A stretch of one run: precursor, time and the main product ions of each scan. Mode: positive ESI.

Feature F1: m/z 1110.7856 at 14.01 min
above 50% of base peak: 430.9133
15-50%: 566.8882	702.8615	838.8391
4-15%: 158.9646	431.9191	839.8413	974.8182

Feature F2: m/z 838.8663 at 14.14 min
above 50% of base peak: 430.9113
15-50%: 431.9174
4-15%: 432.9115	566.8904

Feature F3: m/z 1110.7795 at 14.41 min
above 50% of base peak: 430.9127
15-50%: 566.8839	702.8636	838.8384
4-15%: 158.9649	294.9359	431.9179	839.8428	974.8085

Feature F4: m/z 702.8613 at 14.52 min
above 50% of base peak: 430.9135
4-15%: 158.9669	294.9395	431.9129

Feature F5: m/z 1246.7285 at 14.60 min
above 50% of base peak: 430.9155	974.8093
15-50%: 702.8569	838.8428
4-15%: 158.9688	294.9340	431.9249	703.8689	839.8402	975.8131	1110.7957

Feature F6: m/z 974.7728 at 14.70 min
above 50% of base peak: 430.9117
15-50%: 431.9170
4-15%: 158.9672	432.9196	566.8733	702.8630

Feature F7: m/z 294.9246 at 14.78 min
above 50% of base peak: 158.9700
4-15%: 133.9758	158.8549	293.1986

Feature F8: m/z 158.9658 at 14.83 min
above 50% of base peak: 129.4082

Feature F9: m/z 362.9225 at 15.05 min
above 50% of base peak: 158.9629
4-15%: 90.9688	92.9779	93.9489	100.9521	265.3127	294.9683	295.0675	303.1363	361.1883	361.3073

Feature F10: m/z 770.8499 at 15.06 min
above 50% of base peak: 294.9345	362.9256
15-50%: 430.9132	627.5379	628.5307	768.5873
4-15%: 90.9754	104.1003	124.9949	158.9631	290.1163	345.9805	363.9361	498.8978	557.0400	629.5305	631.5494	721.4620	758.5771

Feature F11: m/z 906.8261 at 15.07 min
above 50% of base peak: 282.0647	342.9937	362.9315	374.0790	443.2421	492.8730	551.5047	560.2709	598.4684	637.9258	737.4263	769.4683	780.0685
15-50%: 307.2854	319.1948	325.0002	354.0139	356.8979	423.9899	478.3341	502.3132	559.3414	596.4745	612.3728	696.4232	762.1711	887.7894	893.8677

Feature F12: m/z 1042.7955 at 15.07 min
above 50% of base peak: 294.9369	362.9305	478.2935	597.4874	712.9844	770.8491
15-50%: 158.9547	302.9360	310.3581	355.9436	430.8895	460.0651	478.4632	498.9034	499.9176	558.9750	577.5267	611.1480	634.8646	641.3956	654.2651	696.5339	746.5167	796.7564	798.6677	818.5337	831.6034	905.4946

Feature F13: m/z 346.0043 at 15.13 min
above 50% of base peak: 112.0977	302.0190
15-50%: 97.0724	111.0898	113.1116	115.9765	258.0254	303.0182
4-15%: 95.0508	98.0811	98.9508	99.0855	100.0797	110.0768	114.9656	116.9871	131.9673	143.0801	145.9825	157.0022	162.9917	227.7650	240.0249	259.0435	265.1645	300.0304	304.0087	345.9993

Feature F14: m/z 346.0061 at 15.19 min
above 50% of base peak: 302.0188
15-50%: 97.0685	111.0865	112.0994	303.0279
4-15%: 99.0840	114.9796	116.9875	132.9780	258.0258	346.0073

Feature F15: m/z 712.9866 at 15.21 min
above 50% of base peak: 625.0244	669.0073
15-50%: 345.9696	368.9879	389.9811	594.9905	667.0019	670.0078	712.9816
4-15%: 100.0758	264.9966	285.0684	304.8852	323.9953	329.9744	353.9484	354.9126	355.9327	378.9265	478.0052	479.1473	510.9797	519.0419	648.0261	649.0547	653.4102	671.0190	671.8821

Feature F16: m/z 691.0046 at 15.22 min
above 50% of base peak: 647.0297	648.0168
15-50%: 99.0855	104.0924	106.0614	116.0774	256.9327	259.9467	289.9599	315.9771	329.9377	333.9450	340.9105	347.0030	363.0203	387.3638	412.9658	421.9001	429.0574	550.4766	557.9586	585.0262	603.0324	609.8612	628.0599	629.9173	649.0323	691.0082

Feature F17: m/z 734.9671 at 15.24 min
above 50% of base peak: 646.9920	690.9890
15-50%: 124.9994	279.0104	323.9930	347.0055	389.9707	491.9393	516.9919	621.0350	647.9964	691.9977	732.0104	732.5454
4-15%: 285.9937	342.0533	345.9771	358.2054	378.9135	398.0078	446.9075	463.9610	500.8472	577.9509	603.0120	639.7130	648.9834	649.9980

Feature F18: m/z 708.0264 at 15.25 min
above 50% of base peak: 647.0217	691.0105
15-50%: 648.0292	705.5923
4-15%: 98.0755	113.1013	185.1127	258.0294	302.0141	304.0298	346.0132	347.0057	351.9917	389.9691	504.9518	573.0154	573.9775	575.9026	603.0323	645.0203	646.0308	649.0018	650.0334	665.0247	667.0272	668.8979	689.0047	692.0148

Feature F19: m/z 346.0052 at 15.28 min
above 50% of base peak: 112.0996	302.0182
15-50%: 97.0732	111.0864
4-15%: 97.9665	99.0866	113.1034	115.9658	130.9578	258.0322	299.0513	303.0194

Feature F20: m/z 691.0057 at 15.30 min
above 50% of base peak: 603.0377	647.0065	648.0225
15-50%: 110.0652	112.0940	113.1024	134.0636	223.1657	257.0185	289.9440	338.9183	346.0093	346.9934	368.8611	389.9776	464.2962	515.9380	524.7779	542.9236	573.0233	604.0490	605.0693	618.0185	629.2098	645.0360	647.2424	650.0236	671.9330

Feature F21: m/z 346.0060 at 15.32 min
above 50% of base peak: 112.0992	302.0191
15-50%: 111.0940	258.0313
4-15%: 95.0563	97.0697	98.0764	98.9709	99.0860	102.9639	113.1026	113.9572	259.0493	303.0233	346.0095

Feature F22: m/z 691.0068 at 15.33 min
above 50% of base peak: 647.0145
15-50%: 112.1001	302.0181	588.0101	601.0168	603.0425	604.0485	648.0433
4-15%: 98.9737	170.0117	257.1291	278.9916	280.9505	334.9766	364.9396	415.4771	439.0046	455.9658	461.8571	485.5716	497.9192	545.7643	557.8300	573.0263	575.0699	580.5982	621.0143	650.1868

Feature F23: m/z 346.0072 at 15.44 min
above 50% of base peak: 112.1002	302.0163
15-50%: 97.0715	111.0854	258.0262
4-15%: 95.0529	98.0763	99.0958	112.9948	113.0973	115.9723	132.9733	133.9872	158.0104	300.0248	303.0251

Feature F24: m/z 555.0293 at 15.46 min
above 50% of base peak: 125.0024	324.0562	396.0471
15-50%: 126.0161	368.0516	425.9400
4-15%: 99.0175	112.0274	124.0168	140.0240	265.0212	277.0158	293.0421	322.0297	325.0617	352.0505	397.0413	433.0006	443.9688	450.3329	461.9622	462.9743	467.4212	469.9305	471.9091	487.9265	489.9827	505.9499

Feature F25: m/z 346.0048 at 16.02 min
above 50% of base peak: 112.0978	302.0211
15-50%: 99.0884	258.0297
4-15%: 95.0563	97.0728	98.0784	98.9740	100.0979	100.9617	111.0881	113.1020	113.9545	115.9457	117.9723	127.9774	128.9532	130.9929	131.9728	132.9760	150.9954	156.9962	172.0286	257.2592	300.0164	303.0084	321.9233	344.0305

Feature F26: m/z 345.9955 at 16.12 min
above 50% of base peak: 112.0957	302.0205
15-50%: 97.0710	258.0295
4-15%: 111.0940	113.0950	115.9366	117.9738	118.9696	127.9851	131.9704	143.9883	146.0183	150.9898	186.1956	196.9958	303.0234

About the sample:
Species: Homo sapiens
MS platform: micrOTOF-Q II
Study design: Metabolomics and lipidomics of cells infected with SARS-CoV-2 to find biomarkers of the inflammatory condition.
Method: HPLC-MS, micrOTOF-Q II
Dataset: Study on the metabolomics and lipidomics approach of cells infected by SARS-CoV-2 virus (Brazil)
Accession: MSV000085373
